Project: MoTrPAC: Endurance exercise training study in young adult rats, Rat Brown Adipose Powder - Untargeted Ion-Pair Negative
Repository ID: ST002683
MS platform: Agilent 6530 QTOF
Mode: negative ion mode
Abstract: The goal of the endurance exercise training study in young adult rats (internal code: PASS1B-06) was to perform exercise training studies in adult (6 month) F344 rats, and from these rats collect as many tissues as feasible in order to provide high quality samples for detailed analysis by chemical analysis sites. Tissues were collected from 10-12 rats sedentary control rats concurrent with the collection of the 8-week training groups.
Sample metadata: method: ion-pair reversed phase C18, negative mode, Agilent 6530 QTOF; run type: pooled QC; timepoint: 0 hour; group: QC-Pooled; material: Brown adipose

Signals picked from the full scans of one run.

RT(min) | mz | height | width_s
14.30 | 972.001 | 2.3e3 | 33
14.30 | 961.997 | 2.2e3 | 38
14.30 | 937.992 | 2.2e3 | 30
14.31 | 983.968 | 6.5e3 | 29
14.31 | 389.290 | 4.4e3 | 15
14.31 | 1157.000 | 3.3e3 | 32
14.31 | 1166.998 | 3.2e3 | 31
14.31 | 1182.015 | 3.2e3 | 41
14.31 | 1144.009 | 3.2e3 | 35
14.31 | 1132.013 | 3.1e3 | 39
14.31 | 1184.014 | 3.1e3 | 39
14.31 | 1056.004 | 3.0e3 | 25
14.31 | 573.289 | 2.8e3 | 29
14.31 | 1026.990 | 2.4e3 | 22
14.31 | 1028.984 | 2.3e3 | 14
14.31 | 970.991 | 2.2e3 | 33
14.31 | 556.259 | 2.1e3 | 18
14.31 | 956.994 | 2.1e3 | 33
14.33 | 952.999 | 4.4e3 | 31
14.33 | 1122.979 | 4.3e3 | 31
14.33 | 1166.011 | 3.8e3 | 32
14.33 | 1188.010 | 3.6e3 | 40
14.33 | 1128.009 | 3.6e3 | 32
14.33 | 1126.011 | 3.6e3 | 26
14.33 | 266.201 | 3.5e3 | 6
14.33 | 1060.004 | 3.4e3 | 40
14.33 | 1110.016 | 3.2e3 | 18
14.33 | 1180.014 | 3.2e3 | 29
14.33 | 1160.010 | 3.2e3 | 30
14.33 | 1070.004 | 3.2e3 | 36
14.33 | 1170.010 | 3.1e3 | 38
14.33 | 329.194 | 3.0e3 | 4
14.33 | 989.999 | 2.8e3 | 35
14.33 | 1014.012 | 2.6e3 | 15
14.33 | 968.002 | 2.2e3 | 36
14.33 | 378.214 | 2.1e3 | 5
14.35 | 1092.001 | 3.5e3 | 21
14.35 | 1152.010 | 3.4e3 | 29
14.35 | 1124.005 | 3.3e3 | 40
14.35 | 1174.008 | 3.2e3 | 33
14.35 | 1090.994 | 3.1e3 | 21
14.35 | 1042.002 | 2.9e3 | 36
14.35 | 973.996 | 2.6e3 | 36
14.35 | 1003.991 | 2.5e3 | 33
14.35 | 825.984 | 2.2e3 | 19
14.35 | 931.993 | 2.1e3 | 30
14.36 | 376.201 | 7.7e3 | 6
14.36 | 389.296 | 6.3e3 | 42
14.36 | 972.232 | 4.1e3 | 7
14.36 | 744.923 | 3.9e3 | 4
14.36 | 1074.006 | 3.4e3 | 31
14.36 | 1100.016 | 3.2e3 | 30
14.36 | 1039.999 | 3.2e3 | 33
14.36 | 1020.000 | 3.2e3 | 35
14.36 | 1114.009 | 3.1e3 | 39
14.36 | 998.000 | 3.1e3 | 32
14.36 | 1064.001 | 3.0e3 | 32
14.36 | 1022.011 | 2.9e3 | 18
14.36 | 1080.994 | 2.4e3 | 20
14.36 | 955.996 | 2.4e3 | 33
14.36 | 269.200 | 2.3e3 | 5
14.36 | 948.004 | 2.2e3 | 19
14.36 | 949.995 | 2.1e3 | 36
14.36 | 940.990 | 2.1e3 | 16
14.36 | 964.988 | 2.1e3 | 32
14.38 | 538.276 | 5.7e3 | 7
14.38 | 1136.997 | 3.7e3 | 21
14.38 | 560.258 | 3.4e3 | 9
14.38 | 1088.005 | 3.4e3 | 35
14.38 | 1048.004 | 3.4e3 | 33
14.38 | 1080.007 | 3.3e3 | 27
14.38 | 1086.008 | 3.3e3 | 29
14.38 | 1046.006 | 3.2e3 | 35
14.38 | 1072.007 | 3.1e3 | 38
14.38 | 1190.012 | 3.1e3 | 34
14.38 | 1146.013 | 3.1e3 | 29
14.38 | 1084.003 | 3.1e3 | 39
14.38 | 1011.998 | 3.0e3 | 38
14.38 | 498.280 | 2.5e3 | 6
14.38 | 985.998 | 2.5e3 | 38
14.38 | 1000.008 | 2.4e3 | 20
14.38 | 978.982 | 2.4e3 | 27
14.38 | 940.002 | 2.2e3 | 38
14.38 | 472.311 | 2.2e3 | 9
14.38 | 943.997 | 2.1e3 | 29
14.40 | 435.086 | 7.2e3 | 4
14.40 | 605.033 | 6.8e3 | 4
14.40 | 520.059 | 6.3e3 | 4
14.40 | 307.146 | 5.5e3 | 4
14.40 | 572.287 | 5.3e3 | 29
14.40 | 690.009 | 4.9e3 | 4
14.40 | 774.981 | 4.1e3 | 4
14.40 | 859.959 | 4.1e3 | 6
14.40 | 1134.009 | 3.5e3 | 40
14.40 | 1122.006 | 3.4e3 | 30
14.40 | 585.267 | 3.3e3 | 3
14.40 | 1102.005 | 3.2e3 | 35
14.40 | 1175.004 | 3.2e3 | 32
14.40 | 1068.004 | 3.2e3 | 28
14.40 | 1104.006 | 3.1e3 | 33
